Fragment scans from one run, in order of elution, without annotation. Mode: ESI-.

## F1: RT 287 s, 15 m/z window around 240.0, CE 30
top, >50%: 146.9599, 171.1379. high, 20-50%: 174.9552. mid, 5-20%: 87.0071, 103.0000, 118.9647, 142.9237, 181.1580, 196.9410, 225.1486.

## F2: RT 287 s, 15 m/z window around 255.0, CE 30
top, >50%: 83.0488, 130.0159, 131.0123, 253.0498, 255.2322. high, 20-50%: 115.9193, 218.0303, 255.1954. mid, 5-20%: 129.0191, 250.0633.

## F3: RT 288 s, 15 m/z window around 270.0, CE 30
top, >50%: 134.0360, 269.0452. high, 20-50%: 121.0282, 127.1115. mid, 5-20%: 117.0332, 147.0076, 149.0229, 151.0027, 233.1542, 270.0489.

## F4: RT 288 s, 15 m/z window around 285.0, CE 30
top, >50%: 134.0356, 146.9600, 174.9550, 283.2646, 285.0398. high, 20-50%: 116.0494, 121.0281, 130.9822, 135.0397, 278.1479.

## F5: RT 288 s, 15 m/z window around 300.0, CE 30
top, >50%: 146.9599, 174.9550. high, 20-50%: 118.9650, 271.0855. mid, 5-20%: 136.9314, 160.9755, 171.1377, 183.0106, 273.1020, 297.1531.

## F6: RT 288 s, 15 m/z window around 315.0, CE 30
top, >50%: 183.0111, 311.1686. high, 20-50%: 161.0706, 312.1715. mid, 5-20%: 57.0331, 146.9598, 166.0613, 174.9548, 184.0175, 237.0877.

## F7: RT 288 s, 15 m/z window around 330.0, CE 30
top, >50%: 183.0111, 325.1840. high, 20-50%: 218.1293, 326.1864. mid, 5-20%: 111.0548, 176.0581, 184.0162, 188.1186, 262.1198, 327.1815.

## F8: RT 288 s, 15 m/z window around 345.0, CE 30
top, >50%: 183.0111, 339.1993. high, 20-50%: 134.0359, 340.2036. mid, 5-20%: 91.7620, 127.1115, 146.9601, 180.9648, 277.1448, 310.9248.

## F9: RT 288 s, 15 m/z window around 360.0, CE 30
top, >50%: 146.9603, 196.9431, 236.9056, 264.9007, 326.9007. high, 20-50%: 57.0331, 136.9310, 183.0107, 297.1526, 308.8911.

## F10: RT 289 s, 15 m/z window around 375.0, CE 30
top, >50%: 146.9599, 174.9548. high, 20-50%: 87.0073, 115.9192, 210.0717, 236.9051, 264.9012, 301.0970, 326.9023. mid, 5-20%: 170.0034.

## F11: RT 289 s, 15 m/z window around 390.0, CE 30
top, >50%: 57.0331, 91.7620, 118.9649, 126.9027, 136.9311, 146.9599, 148.0076, 215.1140, 325.1845, 326.9014.

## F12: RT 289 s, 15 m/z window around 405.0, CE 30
top, >50%: 146.9599, 259.0856. high, 20-50%: 148.9556, 229.0755. mid, 5-20%: 57.0331, 59.0124, 87.0072, 118.9649, 134.0356, 174.9555.

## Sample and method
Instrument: Thermo Q Exactive Orbitrap
Material: small molecule standard mixes
Method: negative ion mode, C18 reversed phase
Run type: standard
This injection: chromatography: Reversed phase; Thermo Hypersil GOLD aQ C18 (100 x 2.1mm,1.9um); pulldowngroup: standards; sample source: standards (STD)
Title: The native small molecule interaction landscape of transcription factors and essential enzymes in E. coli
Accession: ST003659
